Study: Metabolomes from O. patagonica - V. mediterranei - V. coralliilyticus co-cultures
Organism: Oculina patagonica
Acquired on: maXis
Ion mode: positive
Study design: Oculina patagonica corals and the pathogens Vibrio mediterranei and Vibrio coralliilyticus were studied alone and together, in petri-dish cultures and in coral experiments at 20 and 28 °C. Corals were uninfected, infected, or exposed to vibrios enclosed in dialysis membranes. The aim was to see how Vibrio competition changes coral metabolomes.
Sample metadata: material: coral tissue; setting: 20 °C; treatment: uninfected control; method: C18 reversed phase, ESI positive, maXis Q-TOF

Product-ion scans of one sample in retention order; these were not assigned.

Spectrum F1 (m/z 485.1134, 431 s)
485.114 = 1000, 483.393 = 95, 465.337 = 106, 457.266 = 120, 426.822 = 106,
301.055 = 363, 300.065 = 154, 296.016 = 113, 285.032 = 115, 283.049 = 153,
227.053 = 100, 225.074 = 124, 209.045 = 94, 197.107 = 122, 184.138 = 106,
184.076 = 225, 167.071 = 140, 128.064 = 101

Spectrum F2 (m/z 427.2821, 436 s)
427.278 = 1000, 411.365 = 145, 361.265 = 95, 343.199 = 103, 299.272 = 95,
225.163 = 92, 187.139 = 91, 187.078 = 64, 175.157 = 66, 165.167 = 66,
161.137 = 68, 159.119 = 79, 157.105 = 79, 145.105 = 64, 143.025 = 63,
133.102 = 94, 107.085 = 117, 98.972 = 65

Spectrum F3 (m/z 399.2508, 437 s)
399.252 = 1000, 364.304 = 94, 358.266 = 74, 312.199 = 84, 267.175 = 87,
254.087 = 94, 226.052 = 83, 219.136 = 112, 175.068 = 77, 172.088 = 84,
167.089 = 104, 157.098 = 98, 147.122 = 106, 133.099 = 78, 131.086 = 179,
123.114 = 80, 121.098 = 264, 98.982 = 165

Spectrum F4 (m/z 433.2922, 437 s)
433.295 = 1000, 414.282 = 36, 403.279 = 49, 395.339 = 37, 374.229 = 38,
373.210 = 93, 349.263 = 50, 313.288 = 40, 305.243 = 37, 305.179 = 35,
303.266 = 41, 283.185 = 40, 210.986 = 39, 189.008 = 40, 179.053 = 38,
159.087 = 53, 145.116 = 35, 107.090 = 48

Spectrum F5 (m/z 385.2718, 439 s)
385.268 = 1000, 383.256 = 104, 382.236 = 195, 304.221 = 105, 289.283 = 99,
277.210 = 115, 238.225 = 112, 215.129 = 121, 215.107 = 98, 184.174 = 123,
181.012 = 98, 177.122 = 157, 167.034 = 115, 158.104 = 172, 138.997 = 148,
133.100 = 182, 129.073 = 145, 117.064 = 126

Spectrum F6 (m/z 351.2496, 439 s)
349.274 = 115, 333.234 = 144, 310.275 = 102, 264.207 = 54, 222.121 = 117,
221.116 = 1000, 210.101 = 52, 208.143 = 88, 198.993 = 52, 189.122 = 78,
149.092 = 111, 137.129 = 82, 135.103 = 78, 127.097 = 70, 123.080 = 111,
114.971 = 91, 113.082 = 66, 113.047 = 68

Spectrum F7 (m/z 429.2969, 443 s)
429.291 = 1000, 383.235 = 125, 367.282 = 101, 301.137 = 131, 293.223 = 141,
271.210 = 101, 269.232 = 106, 259.141 = 105, 251.158 = 121, 223.215 = 125,
220.137 = 107, 197.132 = 202, 192.122 = 135, 175.113 = 135, 161.101 = 140,
118.088 = 113, 111.120 = 126, 96.088 = 140

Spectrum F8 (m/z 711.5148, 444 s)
401.264 = 53, 400.254 = 56, 399.254 = 233, 389.294 = 21, 381.251 = 27,
345.208 = 22, 335.249 = 23, 334.243 = 298, 333.240 = 1000, 315.186 = 42,
272.179 = 52, 215.150 = 20, 195.103 = 27, 192.110 = 77, 181.083 = 31

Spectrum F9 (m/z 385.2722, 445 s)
385.272 = 349, 383.329 = 163, 383.258 = 1000, 350.160 = 130, 346.163 = 109,
217.182 = 160, 213.160 = 116, 190.121 = 107, 189.126 = 143, 185.134 = 133,
175.117 = 121, 162.987 = 160, 160.073 = 116, 149.135 = 343, 133.098 = 96,
121.099 = 136, 119.098 = 157, 95.084 = 99

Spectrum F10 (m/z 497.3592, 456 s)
497.365 = 1000, 495.334 = 58, 479.344 = 110, 465.325 = 136, 423.283 = 50,
399.288 = 62, 398.301 = 125, 397.307 = 555, 391.336 = 63, 381.312 = 56,
287.213 = 51, 240.185 = 53, 191.088 = 50, 165.093 = 57, 157.997 = 51,
151.083 = 55, 147.116 = 63, 113.007 = 60

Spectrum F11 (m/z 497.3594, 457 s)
497.363 = 1000, 495.338 = 188, 481.349 = 92, 466.334 = 120, 397.310 = 444,
394.257 = 143, 369.281 = 146, 345.255 = 132, 341.250 = 108, 270.296 = 113,
259.137 = 126, 226.178 = 106, 215.031 = 97, 177.090 = 96, 155.008 = 91,
147.081 = 96, 111.082 = 110, 106.137 = 136

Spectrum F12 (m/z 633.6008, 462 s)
588.243 = 119, 572.526 = 127, 547.253 = 333, 547.223 = 184, 546.245 = 336,
546.211 = 305, 498.199 = 277, 497.197 = 259, 342.254 = 124, 336.265 = 124,
319.105 = 150, 317.306 = 1000, 297.091 = 119, 245.053 = 124, 225.241 = 123,
199.150 = 133, 189.037 = 136, 155.104 = 138

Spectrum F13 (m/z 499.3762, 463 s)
497.350 = 85, 483.382 = 82, 482.372 = 322, 481.366 = 581, 479.306 = 77,
426.318 = 103, 425.348 = 149, 412.328 = 322, 411.308 = 118, 397.312 = 168,
383.329 = 85, 382.317 = 457, 381.317 = 293, 340.276 = 233, 339.270 = 566,
180.104 = 112, 179.104 = 1000, 123.030 = 85

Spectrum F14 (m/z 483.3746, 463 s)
483.381 = 1000, 481.327 = 143, 465.344 = 65, 465.302 = 76, 413.240 = 50,
371.793 = 48, 341.246 = 56, 216.036 = 48, 184.075 = 80, 182.063 = 62,
160.119 = 51, 159.116 = 49, 153.119 = 63, 146.094 = 52, 136.086 = 51,
101.052 = 51, 97.104 = 47, 95.092 = 52

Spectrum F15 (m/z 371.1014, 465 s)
355.069 = 57, 303.023 = 65, 300.063 = 84, 299.061 = 406, 287.011 = 171,
286.011 = 241, 285.010 = 1000, 283.033 = 127, 282.054 = 95, 281.051 = 319,
268.978 = 214, 267.999 = 233, 266.998 = 817, 265.019 = 77, 250.968 = 79,
225.043 = 75, 167.056 = 111, 149.043 = 54

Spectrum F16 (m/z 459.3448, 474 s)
459.349 = 1000, 414.362 = 69, 395.379 = 173, 393.366 = 65, 382.353 = 85,
357.281 = 79, 217.164 = 77, 217.103 = 77, 199.147 = 96, 187.149 = 96,
185.133 = 117, 175.154 = 65, 151.923 = 68, 146.104 = 107, 145.109 = 71,
143.093 = 81, 135.119 = 77, 131.085 = 66

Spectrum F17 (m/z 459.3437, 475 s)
459.346 = 1000, 431.337 = 114, 424.369 = 71, 395.360 = 82, 293.800 = 86,
287.223 = 85, 215.180 = 107, 181.084 = 70, 173.130 = 96, 161.093 = 152,
160.122 = 127, 145.103 = 94, 134.099 = 105, 123.118 = 80, 111.115 = 186,
109.099 = 105, 108.049 = 69, 107.086 = 95

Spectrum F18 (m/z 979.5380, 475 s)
979.531 = 1000, 977.567 = 22, 706.331 = 32, 705.358 = 60, 677.313 = 80,
524.284 = 25, 506.115 = 21, 503.352 = 22, 502.370 = 25, 499.393 = 22,
486.435 = 20, 477.182 = 20, 405.156 = 21, 397.315 = 26, 360.253 = 24,
254.975 = 26, 234.115 = 26, 159.104 = 21

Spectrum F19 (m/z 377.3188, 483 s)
377.314 = 520, 252.196 = 91, 251.176 = 74, 237.157 = 80, 211.148 = 76,
209.127 = 61, 199.151 = 61, 184.119 = 57, 171.124 = 73, 160.129 = 51,
159.116 = 416, 158.105 = 112, 157.146 = 49, 157.103 = 1000, 149.139 = 82,
142.072 = 174, 135.120 = 80, 107.092 = 104

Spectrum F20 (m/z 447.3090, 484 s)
447.309 = 1000, 429.314 = 61, 407.177 = 34, 372.296 = 35, 339.228 = 34,
307.243 = 51, 304.201 = 41, 289.233 = 34, 278.229 = 34, 257.168 = 47,
196.120 = 48, 177.130 = 35, 174.908 = 33, 163.178 = 37, 163.144 = 44,
149.021 = 39, 137.066 = 51, 125.050 = 36

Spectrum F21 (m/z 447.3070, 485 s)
447.310 = 1000, 445.387 = 45, 431.390 = 59, 386.186 = 45, 341.337 = 43,
318.127 = 47, 276.182 = 55, 247.241 = 56, 243.142 = 56, 225.030 = 43,
213.161 = 50, 191.146 = 58, 180.177 = 45, 163.113 = 70, 158.111 = 62,
147.121 = 51, 135.114 = 61, 132.105 = 43

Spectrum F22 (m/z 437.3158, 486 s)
419.315 = 161, 269.212 = 171, 267.103 = 145, 266.263 = 185, 257.131 = 157,
253.058 = 167, 243.151 = 177, 223.150 = 157, 199.148 = 145, 185.136 = 159,
180.153 = 236, 179.144 = 143, 169.027 = 740, 149.138 = 153, 149.027 = 167,
119.082 = 198, 113.001 = 1000, 112.970 = 246

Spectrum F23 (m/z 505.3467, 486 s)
505.345 = 1000, 503.332 = 126, 485.331 = 74, 466.332 = 93, 465.339 = 103,
315.201 = 81, 311.259 = 115, 237.099 = 81, 223.090 = 90, 204.174 = 88,
193.095 = 83, 177.127 = 78, 168.082 = 105, 167.069 = 148, 140.919 = 73,
131.089 = 83, 125.103 = 119, 108.055 = 81

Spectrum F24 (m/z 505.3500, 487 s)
505.350 = 1000, 503.342 = 107, 471.339 = 83, 465.344 = 155, 462.223 = 104,
461.234 = 115, 431.337 = 132, 395.366 = 166, 377.312 = 109, 365.266 = 102,
350.216 = 97, 314.250 = 98, 171.078 = 136, 169.123 = 156, 145.101 = 172,
133.063 = 100, 125.129 = 151, 115.081 = 119

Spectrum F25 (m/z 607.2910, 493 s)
607.294 = 1000, 605.505 = 49, 605.462 = 55, 604.481 = 69, 548.270 = 147,
547.269 = 387, 515.226 = 36, 505.229 = 54, 492.276 = 29, 473.238 = 30,
461.201 = 33, 460.255 = 31, 419.252 = 40, 345.185 = 35, 323.254 = 29,
304.136 = 29, 166.086 = 29, 119.084 = 29

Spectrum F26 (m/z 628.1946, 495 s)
429.093 = 88, 371.104 = 157, 360.031 = 71, 359.033 = 163, 357.072 = 237,
356.073 = 228, 355.072 = 1000, 341.020 = 153, 300.067 = 106, 299.065 = 411,
285.012 = 443, 281.055 = 179, 267.001 = 233, 225.045 = 258, 224.067 = 110,
223.065 = 582, 207.034 = 95, 167.056 = 77

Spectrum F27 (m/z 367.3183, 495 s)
367.320 = 1000, 365.177 = 46, 322.309 = 47, 299.072 = 75, 299.039 = 67,
285.006 = 86, 284.289 = 47, 283.035 = 96, 268.982 = 43, 267.032 = 58,
259.229 = 44, 202.168 = 69, 186.106 = 54, 185.098 = 64, 159.118 = 168,
149.088 = 42, 133.100 = 61, 95.085 = 56

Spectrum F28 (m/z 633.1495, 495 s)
633.151 = 1000, 631.356 = 30, 494.488 = 65, 358.069 = 39, 357.066 = 131,
356.070 = 68, 355.068 = 67, 301.056 = 43, 300.064 = 40, 299.066 = 32,
286.010 = 33, 285.017 = 35, 281.050 = 36, 268.994 = 31, 266.998 = 31,
225.056 = 39, 224.066 = 31, 223.064 = 44

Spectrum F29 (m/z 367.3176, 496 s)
299.049 = 968, 278.152 = 557, 274.068 = 573, 268.976 = 282, 267.001 = 928,
263.206 = 306, 225.169 = 710, 210.217 = 435, 175.147 = 524, 169.031 = 613,
163.149 = 548, 149.009 = 669, 148.969 = 758, 137.057 = 1000

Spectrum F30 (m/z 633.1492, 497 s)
633.145 = 1000, 494.488 = 231, 431.070 = 114, 367.216 = 77, 359.058 = 73,
358.076 = 93, 357.056 = 181, 355.075 = 94, 328.980 = 74, 287.005 = 190,
284.049 = 86, 281.050 = 73, 262.249 = 103, 225.055 = 134, 225.038 = 89,
191.173 = 80, 148.063 = 73, 109.104 = 86

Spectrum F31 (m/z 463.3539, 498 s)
463.355 = 1000, 447.417 = 88, 423.313 = 79, 299.069 = 113, 299.049 = 99,
228.183 = 85, 223.078 = 73, 217.122 = 74, 189.183 = 79, 186.143 = 70,
159.117 = 72, 155.080 = 73, 147.118 = 103, 145.061 = 88, 117.084 = 77,
101.059 = 88, 96.087 = 113, 95.083 = 72

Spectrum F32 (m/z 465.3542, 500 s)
465.355 = 903, 463.350 = 1000, 314.799 = 107, 313.327 = 124, 299.063 = 130,
294.310 = 201, 290.131 = 104, 252.070 = 119, 200.120 = 112, 174.132 = 140,
167.063 = 212, 165.131 = 109, 161.139 = 160, 155.009 = 178, 149.096 = 129,
119.085 = 96, 105.070 = 102, 99.068 = 144

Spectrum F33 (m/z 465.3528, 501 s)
465.349 = 1000, 463.437 = 96, 463.353 = 511, 463.295 = 121, 444.403 = 95,
386.328 = 134, 310.148 = 95, 267.103 = 100, 237.176 = 116, 225.173 = 128,
225.045 = 88, 199.169 = 96, 195.141 = 117, 161.120 = 153, 155.013 = 145,
135.086 = 142, 121.097 = 117, 107.090 = 187

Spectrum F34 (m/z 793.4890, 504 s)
793.485 = 595, 791.551 = 209, 790.523 = 143, 789.534 = 180, 585.369 = 63,
543.304 = 64, 529.482 = 81, 518.314 = 97, 518.281 = 95, 517.271 = 284,
497.425 = 67, 476.279 = 65, 253.116 = 67, 246.111 = 70, 191.136 = 87,
184.072 = 1000, 161.131 = 67, 134.080 = 83

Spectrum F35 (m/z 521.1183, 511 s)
415.038 = 213, 360.021 = 104, 346.976 = 112, 301.059 = 192, 300.067 = 143,
300.039 = 95, 299.065 = 929, 282.054 = 162, 281.051 = 440, 227.020 = 132,
226.045 = 228, 225.042 = 1000, 224.074 = 138, 223.065 = 575, 207.033 = 484,
167.053 = 132, 149.046 = 186, 147.065 = 223

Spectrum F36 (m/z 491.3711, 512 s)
491.365 = 1000, 489.365 = 103, 489.334 = 39, 488.353 = 37, 475.403 = 50,
401.319 = 31, 393.316 = 45, 390.390 = 45, 361.217 = 87, 253.069 = 37,
249.113 = 51, 248.232 = 34, 227.169 = 45, 172.865 = 35, 152.154 = 41,
145.097 = 120, 143.082 = 69, 109.100 = 114

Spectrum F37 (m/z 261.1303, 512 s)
261.130 = 1000, 245.136 = 149, 185.963 = 173, 184.103 = 174, 133.102 = 161

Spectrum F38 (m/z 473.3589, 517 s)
473.354 = 1000, 471.395 = 136, 470.375 = 143, 415.360 = 149, 414.370 = 165,
413.347 = 571, 397.362 = 104, 356.322 = 100, 313.281 = 117, 307.109 = 211,
265.168 = 100, 247.146 = 102, 192.070 = 181, 159.111 = 100, 133.100 = 163,
131.081 = 111, 119.078 = 149, 109.099 = 120

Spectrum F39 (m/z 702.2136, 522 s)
699.499 = 125, 429.086 = 181, 371.103 = 172, 359.028 = 480, 357.067 = 212,
356.070 = 488, 355.072 = 1000, 342.028 = 136, 341.016 = 151, 300.065 = 222,
299.063 = 518, 285.012 = 356, 281.054 = 274, 267.006 = 124, 225.045 = 328,
223.064 = 553, 207.032 = 112, 184.074 = 124

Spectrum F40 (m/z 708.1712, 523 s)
708.171 = 1000, 705.513 = 355, 704.500 = 184, 614.503 = 213, 424.359 = 239,
358.068 = 225, 357.061 = 315, 308.329 = 235, 297.086 = 177, 251.253 = 175,
237.182 = 165, 223.137 = 165, 215.155 = 212, 199.153 = 188, 188.102 = 183,
185.133 = 194, 166.074 = 169, 147.123 = 184

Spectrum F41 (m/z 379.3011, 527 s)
379.303 = 479, 377.175 = 256, 269.185 = 588, 268.179 = 1000, 267.169 = 383,
262.252 = 211, 253.169 = 217, 224.159 = 234, 185.095 = 195, 180.144 = 193,
177.162 = 193, 157.133 = 187, 155.011 = 207, 151.163 = 201, 145.102 = 203,
109.093 = 305, 106.080 = 227, 98.985 = 264

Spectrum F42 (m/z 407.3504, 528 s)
405.338 = 75, 303.331 = 58, 209.100 = 59, 191.992 = 60, 179.191 = 55,
155.011 = 391, 151.157 = 61, 151.112 = 112, 145.101 = 88, 141.055 = 1000,
123.042 = 107, 121.105 = 92, 107.015 = 71, 99.055 = 92, 99.042 = 54,
98.981 = 103, 97.103 = 83, 95.050 = 69

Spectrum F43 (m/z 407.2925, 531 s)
379.247 = 100, 311.274 = 93, 259.204 = 93, 250.176 = 114, 219.217 = 109,
200.155 = 104, 186.134 = 95, 178.127 = 131, 175.152 = 106, 166.086 = 104,
159.096 = 93, 158.109 = 87, 156.019 = 211, 155.010 = 1000, 151.147 = 110,
127.035 = 82, 111.135 = 101, 98.981 = 173

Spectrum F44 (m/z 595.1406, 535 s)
357.072 = 223, 356.074 = 135, 355.072 = 625, 311.318 = 126, 300.067 = 261,
299.064 = 1000, 287.024 = 203, 286.021 = 110, 285.007 = 295, 283.048 = 307,
282.054 = 158, 281.052 = 564, 280.239 = 101, 267.993 = 146, 267.029 = 98,
225.044 = 503, 223.072 = 187, 207.034 = 254

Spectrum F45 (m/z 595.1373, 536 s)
401.978 = 78, 357.076 = 97, 356.072 = 231, 355.068 = 631, 310.310 = 121,
301.062 = 187, 300.062 = 329, 299.062 = 1000, 286.030 = 99, 285.012 = 224,
282.051 = 145, 281.049 = 553, 266.995 = 94, 226.044 = 228, 225.042 = 317,
224.068 = 202, 223.065 = 436, 207.029 = 210

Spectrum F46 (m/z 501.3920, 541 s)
501.398 = 1000, 498.490 = 101, 498.282 = 98, 469.357 = 164, 457.274 = 125,
442.377 = 204, 441.366 = 447, 425.345 = 107, 294.245 = 73, 275.157 = 100,
223.095 = 155, 193.190 = 126, 162.920 = 147, 155.017 = 104, 127.154 = 136

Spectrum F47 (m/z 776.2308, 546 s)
429.088 = 182, 371.102 = 305, 360.028 = 81, 359.032 = 367, 357.068 = 219,
356.072 = 269, 355.073 = 1000, 341.020 = 238, 299.063 = 469, 297.082 = 77,
286.011 = 82, 285.012 = 282, 281.052 = 218, 266.998 = 87, 225.042 = 193,
224.068 = 103, 223.064 = 365, 149.045 = 99

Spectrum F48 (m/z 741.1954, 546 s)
429.084 = 183, 416.033 = 137, 415.031 = 210, 359.024 = 563, 355.068 = 260,
344.970 = 189, 342.018 = 133, 341.016 = 372, 300.061 = 288, 299.061 = 1000,
282.054 = 151, 281.049 = 769, 239.094 = 292, 225.042 = 370, 221.081 = 237,
167.055 = 197, 149.043 = 363, 147.065 = 168

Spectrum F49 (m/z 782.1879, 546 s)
375.111 = 223, 374.104 = 162, 373.094 = 235, 361.035 = 162, 360.044 = 215,
358.070 = 315, 357.069 = 330, 356.074 = 201, 355.072 = 339, 345.017 = 232,
343.022 = 219, 302.080 = 235, 301.071 = 198, 300.061 = 170, 283.039 = 169,
282.056 = 359, 281.053 = 346, 184.075 = 1000

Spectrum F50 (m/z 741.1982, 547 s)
417.040 = 281, 415.035 = 323, 359.023 = 592, 355.070 = 234, 344.981 = 186,
342.989 = 174, 342.014 = 254, 341.016 = 397, 326.965 = 222, 301.055 = 216,
299.059 = 838, 282.055 = 298, 281.051 = 1000, 239.098 = 219, 221.085 = 272,
167.089 = 159, 149.045 = 372, 147.066 = 174

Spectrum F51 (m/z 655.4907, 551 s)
655.487 = 1000, 653.488 = 329, 550.345 = 117, 395.297 = 109, 376.293 = 98,
331.233 = 137, 326.274 = 210, 280.262 = 112, 277.153 = 98, 213.085 = 120,
185.135 = 170, 183.143 = 141, 167.021 = 119, 163.068 = 136, 129.075 = 120,
106.049 = 208, 99.078 = 99, 98.068 = 135

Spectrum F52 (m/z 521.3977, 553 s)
521.403 = 1000, 489.435 = 83, 406.978 = 85, 376.236 = 79, 282.065 = 109,
269.024 = 125, 266.181 = 112, 262.249 = 75, 250.940 = 134, 225.053 = 123,
207.031 = 77, 160.122 = 90, 151.070 = 84, 147.121 = 98, 135.117 = 115,
115.044 = 115, 108.090 = 120, 95.085 = 85

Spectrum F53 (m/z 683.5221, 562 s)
683.528 = 1000, 681.501 = 296, 680.500 = 130, 635.276 = 130, 477.338 = 88,
355.265 = 93, 355.074 = 368, 353.278 = 121, 325.217 = 78, 304.154 = 76,
301.209 = 76, 299.062 = 111, 285.008 = 125, 223.063 = 333, 152.067 = 93,
148.011 = 84, 117.963 = 95, 95.083 = 84

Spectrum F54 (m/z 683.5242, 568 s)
683.527 = 1000, 681.507 = 571, 681.262 = 172, 680.523 = 155, 505.385 = 197,
381.288 = 178, 355.070 = 182, 308.260 = 270, 283.033 = 140, 280.266 = 285,
259.161 = 121, 251.235 = 184, 217.201 = 131, 183.139 = 180, 163.151 = 152,
153.132 = 130, 124.121 = 125, 109.068 = 144

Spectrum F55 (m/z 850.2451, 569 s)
445.116 = 78, 429.085 = 365, 371.104 = 208, 360.034 = 88, 359.029 = 421,
357.070 = 179, 356.074 = 377, 355.069 = 1000, 343.018 = 91, 342.017 = 81,
341.019 = 182, 299.064 = 396, 285.010 = 209, 281.049 = 130, 267.000 = 166,
224.066 = 84, 223.066 = 224, 167.055 = 188

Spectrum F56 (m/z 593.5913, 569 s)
591.293 = 94, 534.471 = 138, 328.354 = 85, 327.340 = 393, 319.170 = 101,
311.350 = 109, 311.315 = 409, 311.238 = 87, 310.316 = 1000, 309.327 = 468,
282.284 = 215, 252.186 = 101, 241.036 = 78, 199.151 = 74, 199.111 = 90,
195.119 = 91, 134.104 = 93, 114.027 = 123

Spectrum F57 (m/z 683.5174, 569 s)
683.517 = 1000, 681.516 = 164, 680.526 = 221, 390.296 = 140, 389.300 = 221,
319.220 = 149, 310.211 = 150, 308.264 = 167, 261.216 = 174, 261.180 = 143,
251.238 = 293, 233.223 = 131, 183.137 = 132, 169.154 = 146, 148.004 = 158,
145.062 = 153, 131.088 = 144, 128.152 = 179

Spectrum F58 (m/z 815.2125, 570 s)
415.035 = 134, 360.026 = 94, 359.025 = 168, 357.071 = 263, 356.073 = 372,
355.072 = 1000, 341.018 = 122, 300.068 = 133, 299.062 = 620, 285.014 = 414,
282.054 = 101, 281.053 = 480, 267.000 = 135, 239.096 = 428, 225.044 = 148,
221.087 = 320, 167.056 = 182, 149.046 = 131

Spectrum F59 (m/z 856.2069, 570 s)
856.218 = 1000, 431.090 = 91, 374.091 = 77, 373.107 = 133, 371.101 = 70,
361.025 = 89, 359.026 = 101, 358.069 = 91, 357.070 = 260, 356.071 = 164,
355.069 = 265, 344.016 = 103, 341.012 = 64, 300.061 = 84, 299.065 = 120,
281.054 = 149, 267.001 = 87, 223.066 = 84

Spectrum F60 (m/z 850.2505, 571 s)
445.118 = 100, 429.088 = 239, 415.041 = 110, 373.101 = 85, 371.104 = 306,
360.026 = 110, 359.030 = 340, 357.069 = 149, 356.070 = 260, 355.072 = 1000,
342.018 = 91, 341.019 = 207, 299.062 = 322, 285.010 = 161, 281.053 = 177,
267.000 = 79, 225.043 = 127, 223.064 = 231
